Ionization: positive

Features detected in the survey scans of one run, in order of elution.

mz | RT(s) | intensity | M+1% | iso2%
101.008 | 734 | 5.1e0 | - | -
371.284 | 734 | 1.7e1 | - | -
103.963 | 734 | 4.8e0 | - | -
109.524 | 734 | 4.1e0 | - | -
215.895 | 734 | 4.1e0 | - | -
115.965 | 735 | 2.4e1 | - | -
182.975 | 735 | 2.4e1 | - | -
112.519 | 735 | 2.1e1 | - | -
295.884 | 735 | 3.0e0 | - | -
143.963 | 736 | 3.1e1 | - | -
130.965 | 736 | 1.5e1 | - | -
142.994 | 736 | 1.0e1 | - | -
101.504 | 736 | 7.8e0 | - | -
360.803 | 736 | 3.0e0 | - | -
196.008 | 736 | 5.1e0 | - | -
101.013 | 737 | 8.1e0 | - | -
130.004 | 737 | 4.1e0 | - | -
241.892 | 738 | 2.1e1 | - | -
137.961 | 738 | 7.1e0 | - | -
159.968 | 738 | 7.1e0 | - | -
109.025 | 738 | 3.0e0 | - | -
523.369 | 738 | 1.9e1 | - | -
117.961 | 738 | 1.2e1 | - | -
391.304 | 739 | 3.0e0 | - | -
114.015 | 739 | 9.8e0 | - | -
130.971 | 740 | 1.8e1 | - | -
169.985 | 740 | 6.1e0 | - | -
114.020 | 740 | 5.1e0 | - | -
286.919 | 740 | 4.1e0 | - | -
305.278 | 741 | 7.1e0 | - | -
245.894 | 741 | 7.1e0 | - | -
141.960 | 741 | 3.7e1 | - | -
371.300 | 741 | 1.2e1 | - | -
291.892 | 741 | 2.0e0 | - | -
111.521 | 742 | 3.6e1 | - | -
100.013 | 742 | 1.7e1 | - | -
433.232 | 742 | 6.8e0 | - | -
125.974 | 742 | 1.0e1 | - | -
144.985 | 742 | 7.9e0 | - | -
101.073 | 743 | 1.2e1 | - | -
158.009 | 743 | 1.0e1 | - | -
108.964 | 743 | 6.1e0 | - | -
102.094 | 743 | 4.1e0 | - | -
184.989 | 743 | 3.6e1 | - | -
102.032 | 743 | 6.2e0 | - | -
159.984 | 743 | 6.1e0 | - | -
143.965 | 744 | 3.4e1 | - | -
141.002 | 744 | 2.1e1 | - | -
204.967 | 744 | 4.1e0 | - | -
338.347 | 744 | 5.1e0 | - | -
166.982 | 744 | 3.3e0 | - | -
429.320 | 745 | 3.0e0 | - | -
137.965 | 745 | 9.9e0 | - | -
102.506 | 745 | 6.8e0 | - | -
182.196 | 745 | 4.0e0 | - | -
299.878 | 745 | 3.0e0 | - | -
523.380 | 746 | 1.8e1 | - | -
284.910 | 746 | 8.1e0 | - | -
146.984 | 746 | 3.0e0 | - | -
126.946 | 746 | 2.0e0 | - | -
142.988 | 747 | 1.5e1 | - | -
125.970 | 747 | 1.1e1 | - | -
149.954 | 747 | 6.1e0 | - | -
517.378 | 748 | 7.1e0 | - | -
114.014 | 748 | 5.1e0 | - | -
113.524 | 748 | 3.2e0 | - | -
495.405 | 748 | 3.0e0 | - | -
100.956 | 748 | 3.4e0 | - | -
101.955 | 748 | 3.0e0 | - | -
111.778 | 748 | 2.0e0 | - | -
182.975 | 749 | 3.1e1 | - | -
245.884 | 749 | 1.2e1 | - | -
178.990 | 749 | 7.6e0 | - | -
205.089 | 749 | 7.4e0 | - | -
101.010 | 749 | 7.0e0 | - | -
159.963 | 749 | 6.1e0 | - | -
112.118 | 749 | 3.0e0 | - | -
100.015 | 749 | 1.2e1 | - | -
356.295 | 749 | 2.0e0 | - | -
241.892 | 750 | 2.5e1 | - | -
115.967 | 750 | 3.0e1 | - | -
140.999 | 750 | 2.4e1 | - | -
102.034 | 750 | 5.1e0 | - | -
108.963 | 751 | 4.1e0 | - | -
114.021 | 751 | 4.1e0 | - | -
392.302 | 751 | 3.0e0 | - | -
314.930 | 751 | 6.1e0 | - | -
427.394 | 752 | 2.0e0 | - | -
156.993 | 752 | 9.1e0 | - | -
144.993 | 753 | 1.2e1 | - | -
108.026 | 753 | 3.0e0 | - | -
128.955 | 753 | 2.1e1 | - | -
117.969 | 753 | 1.1e1 | - | -
127.969 | 753 | 3.0e0 | - | -
145.961 | 754 | 1.5e1 | - | -
101.507 | 754 | 1.0e1 | - | -
130.008 | 754 | 6.1e0 | - | -
205.209 | 754 | 3.0e0 | - | -
282.915 | 755 | 6.1e0 | - | -
113.514 | 755 | 5.0e0 | - | -
142.958 | 755 | 3.0e0 | - | -
113.017 | 755 | 2.6e1 | - | -
169.982 | 755 | 7.1e0 | - | -
183.968 | 755 | 5.3e0 | - | -
186.960 | 756 | 2.8e1 | - | -
149.027 | 756 | 2.3e1 | - | -
101.074 | 756 | 1.2e1 | - | -
522.360 | 757 | 2.6e1 | - | -
153.128 | 757 | 3.0e0 | - | -
451.376 | 757 | 1.1e1 | - | -
125.965 | 757 | 1.1e1 | - | -
354.922 | 758 | 5.1e0 | - | -
102.091 | 758 | 3.0e0 | - | -
145.956 | 759 | 1.8e1 | - | -
128.950 | 759 | 1.4e1 | - | -
138.987 | 759 | 8.1e0 | - | -
495.401 | 759 | 7.1e0 | - | -
195.997 | 759 | 6.1e0 | - | -
165.991 | 760 | 1.6e1 | - | -
101.963 | 760 | 3.0e0 | - | -
115.969 | 760 | 2.8e1 | - | -
223.989 | 760 | 2.0e1 | - | -
284.919 | 760 | 1.0e1 | 30 | -
113.020 | 761 | 2.4e1 | - | -
473.347 | 761 | 1.8e1 | - | -
153.969 | 761 | 8.1e0 | - | -
340.374 | 761 | 4.1e0 | - | -
105.958 | 761 | 3.0e0 | - | -
160.984 | 761 | 6.1e0 | - | -
100.963 | 761 | 5.1e0 | - | -
243.893 | 762 | 2.1e1 | - | -
167.987 | 762 | 4.1e0 | - | -
335.259 | 762 | 5.1e0 | - | -
639.168 | 763 | 4.1e0 | - | -
140.956 | 763 | 1.3e1 | - | -
142.997 | 764 | 1.7e1 | - | -
154.980 | 764 | 1.3e1 | - | -
102.508 | 764 | 5.1e0 | - | -
101.513 | 764 | 5.1e0 | - | -
185.996 | 764 | 4.1e0 | - | -
108.966 | 765 | 3.0e0 | - | -
109.021 | 765 | 3.0e0 | - | -
384.812 | 765 | 2.0e0 | - | -
433.260 | 765 | 3.0e0 | - | -
158.004 | 766 | 7.1e0 | - | -
125.958 | 767 | 4.1e0 | - | -
102.088 | 767 | 2.0e0 | - | -
429.323 | 767 | 2.3e1 | - | -
101.073 | 767 | 1.7e1 | - | -
124.961 | 767 | 7.1e0 | - | -
112.865 | 767 | 4.1e0 | - | -
231.950 | 767 | 3.0e0 | - | -
145.960 | 768 | 2.1e1 | - | -
130.967 | 768 | 1.4e1 | - | -
338.296 | 768 | 7.1e0 | - | -
100.960 | 768 | 7.1e0 | - | -
151.975 | 768 | 6.1e0 | - | -
130.009 | 768 | 5.1e0 | - | -
153.955 | 768 | 4.1e0 | - | -
165.990 | 769 | 1.9e1 | - | -
474.397 | 769 | 5.1e0 | - | -
293.873 | 769 | 2.0e0 | - | -
115.965 | 769 | 2.1e1 | - | -
160.981 | 769 | 4.3e0 | - | -
114.020 | 770 | 8.4e0 | - | -
178.991 | 770 | 8.2e0 | - | -
430.319 | 770 | 6.1e0 | - | -
203.002 | 770 | 3.0e0 | - | -
114.016 | 770 | 8.1e0 | - | -
282.910 | 770 | 8.1e0 | - | -
137.969 | 770 | 7.1e0 | - | -
113.017 | 771 | 2.4e1 | - | -
241.890 | 771 | 2.3e1 | - | -
128.956 | 771 | 1.9e1 | - | -
259.894 | 771 | 5.1e0 | - | -
171.991 | 771 | 5.1e0 | - | -
109.966 | 771 | 4.0e0 | - | -
108.027 | 771 | 3.6e0 | - | -
117.964 | 771 | 1.5e1 | - | -
430.332 | 772 | 7.0e0 | - | -
158.011 | 772 | 6.1e0 | - | -
408.355 | 772 | 6.1e0 | - | -
141.000 | 772 | 3.7e1 | - | -
101.075 | 772 | 1.1e1 | - | -
138.977 | 773 | 1.0e1 | - | -
474.325 | 773 | 5.1e0 | - | -
271.899 | 773 | 4.1e0 | - | -
112.521 | 774 | 2.8e1 | - | -
160.981 | 774 | 4.1e0 | - | -
113.966 | 774 | 3.0e1 | - | -
169.986 | 774 | 7.1e0 | - | -
102.509 | 774 | 5.1e0 | - | -
114.018 | 775 | 6.7e0 | - | -
195.998 | 775 | 5.9e0 | - | -
114.987 | 775 | 4.1e0 | - | -
100.016 | 775 | 1.6e1 | - | -
182.197 | 775 | 7.1e0 | - | -
110.520 | 775 | 5.1e0 | - | -
108.023 | 775 | 4.1e0 | - | -
458.760 | 775 | 3.0e0 | - | -
142.992 | 776 | 1.5e1 | - | -
509.302 | 776 | 1.3e1 | - | -
570.478 | 776 | 6.1e0 | - | -
115.968 | 776 | 3.2e1 | - | -
100.963 | 776 | 5.1e0 | - | -
156.995 | 777 | 1.2e1 | - | -
256.930 | 777 | 9.1e0 | - | -
186.973 | 778 | 3.4e1 | - | -
424.365 | 778 | 5.1e0 | - | -
110.524 | 778 | 5.1e0 | - | -
113.020 | 778 | 2.5e1 | - | -
166.996 | 778 | 5.1e0 | - | -
109.972 | 778 | 4.1e0 | - | -
117.963 | 779 | 1.8e1 | - | -
101.012 | 779 | 8.1e0 | - | -
139.469 | 779 | 5.1e0 | - | -
531.269 | 779 | 3.0e0 | - | -
451.193 | 779 | 3.0e0 | - | -
241.888 | 779 | 2.6e1 | - | -
101.069 | 779 | 1.5e1 | - | -
243.892 | 780 | 3.0e1 | - | -
137.967 | 780 | 1.6e1 | - | -
110.020 | 781 | 3.2e1 | - | -
140.999 | 781 | 3.2e1 | - | -
141.001 | 782 | 2.5e1 | - | -
241.892 | 782 | 2.4e1 | - | -
102.036 | 782 | 4.1e0 | - | -
101.975 | 782 | 3.0e0 | - | -
113.015 | 782 | 2.6e1 | - | -
167.989 | 782 | 2.0e0 | - | -
153.968 | 783 | 8.6e0 | - | -
526.433 | 783 | 8.1e0 | - | -
111.733 | 783 | 2.0e0 | - | -
223.991 | 783 | 1.9e1 | - | -
142.995 | 783 | 1.4e1 | - | -
128.954 | 783 | 1.3e1 | - | -
144.988 | 783 | 8.1e0 | - | -
156.998 | 784 | 1.3e1 | - | -
274.860 | 784 | 4.1e0 | - | -
178.992 | 784 | 1.1e1 | - | -
146.979 | 784 | 7.1e0 | - | -
112.962 | 784 | 6.8e0 | - | -
102.505 | 784 | 5.1e0 | - | -
108.519 | 784 | 3.0e0 | - | -
163.984 | 785 | 7.1e0 | - | -
204.993 | 785 | 3.0e0 | - | -
145.956 | 785 | 1.8e1 | - | -
130.970 | 785 | 1.0e1 | - | -
113.515 | 785 | 6.1e0 | - | -
108.022 | 785 | 4.8e0 | - | -
161.980 | 785 | 4.1e0 | - | -
337.279 | 786 | 3.5e1 | - | -
101.511 | 786 | 7.1e0 | - | -
457.245 | 786 | 5.1e0 | - | -
117.957 | 787 | 1.4e1 | - | -
113.969 | 788 | 2.5e1 | - | -
464.293 | 788 | 2.0e0 | - | -
389.834 | 788 | 3.0e0 | - | -
140.958 | 789 | 1.3e1 | - | -
223.995 | 789 | 2.3e1 | - | -
112.521 | 789 | 2.1e1 | - | -
114.016 | 789 | 7.7e0 | - | -
102.039 | 789 | 3.6e0 | - | -
110.525 | 790 | 4.5e0 | - | -
102.517 | 790 | 4.1e0 | - | -
353.278 | 790 | 3.0e0 | - | -
208.936 | 790 | 2.0e0 | - | -
112.519 | 790 | 2.8e1 | - | -
256.926 | 790 | 1.1e1 | - | -
575.419 | 790 | 5.1e0 | - | -
103.957 | 790 | 3.0e0 | - | -
157.995 | 791 | 7.1e0 | - | -
418.266 | 791 | 3.0e0 | - | -
102.126 | 792 | 8.1e0 | - | -
312.275 | 792 | 3.0e0 | - | -
640.194 | 792 | 3.0e0 | - | -
102.133 | 793 | 7.1e0 | - | -
363.317 | 793 | 3.0e0 | - | -
263.235 | 794 | 6.1e0 | - | -
767.601 | 794 | 2.0e0 | - | -
110.972 | 794 | 3.0e0 | - | -
113.965 | 795 | 2.2e1 | - | -
102.511 | 795 | 4.1e0 | - | -
108.025 | 795 | 4.1e0 | - | -
137.967 | 796 | 1.3e1 | - | -
109.519 | 796 | 4.1e0 | - | -
560.501 | 796 | 2.0e0 | - | -
457.247 | 796 | 9.1e0 | - | -
146.980 | 796 | 7.1e0 | - | -
113.072 | 796 | 4.1e0 | - | -
620.465 | 796 | 3.0e0 | - | -
101.014 | 797 | 8.6e0 | - | -
243.887 | 797 | 3.0e1 | - | -
110.021 | 797 | 2.8e1 | - | -
113.968 | 797 | 2.4e1 | - | -
284.921 | 798 | 1.4e1 | - | -
505.277 | 798 | 1.3e1 | - | -
270.094 | 798 | 1.4e1 | - | -
313.907 | 798 | 1.3e1 | - | -
117.963 | 798 | 9.2e0 | - | -
101.511 | 799 | 1.0e1 | - | -
538.195 | 800 | 6.1e0 | - | -
267.917 | 800 | 3.2e0 | - | -
182.972 | 800 | 2.8e1 | - | -
270.104 | 800 | 2.1e1 | - | -
789.185 | 800 | 2.0e0 | - | -
487.366 | 801 | 1.1e1 | - | -
178.993 | 801 | 8.1e0 | - | -
491.177 | 801 | 7.1e0 | - | -
304.980 | 801 | 6.1e0 | - | -
132.531 | 801 | 2.0e0 | - | -
466.281 | 801 | 1.3e1 | - | -
536.190 | 801 | 8.1e0 | - | -
113.518 | 801 | 6.1e0 | - | -
113.016 | 802 | 2.5e1 | - | -
539.197 | 802 | 2.7e1 | - | -
505.265 | 802 | 2.5e1 | - | -
102.034 | 802 | 2.0e0 | - | -
100.083 | 803 | 4.1e0 | - | -
131.533 | 803 | 2.0e0 | - | -
112.518 | 803 | 2.9e1 | - | -
110.020 | 803 | 2.4e1 | - | -
145.957 | 803 | 2.0e1 | - | -
101.076 | 803 | 1.8e1 | - | -
256.923 | 803 | 1.1e1 | - | -
141.957 | 804 | 2.4e1 | - | -
101.507 | 804 | 9.3e0 | - | -
112.080 | 804 | 2.0e0 | - | -
313.905 | 804 | 7.1e0 | - | -
101.010 | 805 | 1.2e1 | - | -
113.970 | 805 | 2.1e1 | - | -
137.966 | 805 | 1.0e1 | - | -
113.964 | 806 | 1.9e1 | - | -
154.968 | 806 | 1.5e1 | - | -
224.995 | 806 | 5.1e0 | - | -
159.970 | 806 | 5.1e0 | - | -
112.114 | 806 | 3.5e0 | - | -
112.928 | 806 | 3.0e0 | - | -
158.963 | 806 | 2.8e1 | - | -
114.016 | 806 | 9.1e0 | - | -
149.025 | 806 | 8.1e0 | - | -
491.287 | 806 | 4.1e0 | - | -
483.280 | 807 | 2.1e1 | - | -
302.981 | 807 | 1.4e1 | - | -
186.980 | 807 | 3.2e1 | - | -
111.446 | 807 | 3.0e0 | - | -
130.971 | 808 | 1.0e1 | - | -
102.127 | 808 | 8.4e0 | - | -
512.505 | 808 | 3.0e0 | - | -
145.959 | 808 | 2.6e1 | - | -
258.891 | 808 | 7.4e0 | - | -
144.992 | 808 | 7.1e0 | - | -
542.193 | 808 | 5.1e0 | - | -
543.206 | 808 | 5.1e0 | - | -
433.243 | 808 | 3.0e0 | - | -
112.088 | 809 | 4.1e0 | - | -
178.993 | 809 | 1.0e1 | - | -
114.019 | 809 | 9.1e0 | - | -
113.517 | 809 | 5.2e0 | - | -
302.988 | 810 | 1.4e1 | - | -
541.197 | 810 | 1.2e1 | - | -
270.099 | 810 | 1.1e1 | - | -
448.277 | 810 | 1.0e1 | - | -
111.119 | 810 | 7.5e0 | - | -
127.966 | 810 | 5.1e0 | - | -
112.519 | 810 | 3.3e1 | - | -
101.076 | 810 | 1.2e1 | - | -
125.965 | 810 | 9.7e0 | - | -
110.947 | 810 | 3.0e0 | - | -
137.972 | 811 | 1.0e1 | - | -
114.971 | 811 | 5.1e0 | - | -
156.993 | 811 | 1.3e1 | - | -
537.197 | 811 | 8.2e0 | - | -
109.025 | 811 | 3.0e0 | - | -
354.921 | 811 | 3.0e0 | - | -
662.666 | 811 | 2.0e0 | - | -
271.594 | 812 | 5.1e0 | - | -
245.886 | 812 | 1.4e1 | - | -
382.314 | 812 | 2.0e0 | - | -
115.966 | 813 | 2.6e1 | - | -
271.096 | 813 | 8.1e0 | - | -
160.980 | 813 | 4.3e0 | - | -
562.544 | 813 | 3.0e0 | - | -
541.426 | 813 | 2.0e0 | - | -
241.888 | 813 | 2.3e1 | - | -
285.907 | 813 | 4.1e0 | - | -
265.912 | 813 | 3.0e0 | - | -
102.085 | 814 | 4.1e0 | - | -
114.981 | 814 | 3.0e0 | - | -
270.098 | 814 | 1.7e1 | - | -
102.509 | 814 | 9.1e0 | - | -
158.006 | 814 | 7.1e0 | - | -
102.136 | 814 | 5.1e0 | - | -
306.907 | 814 | 3.0e0 | - | -
113.016 | 815 | 3.0e1 | - | -
313.916 | 815 | 8.1e0 | - | -
111.937 | 815 | 3.4e0 | - | -
100.015 | 815 | 1.6e1 | - | -
552.558 | 815 | 3.5e0 | - | -
110.920 | 815 | 2.0e0 | - | -
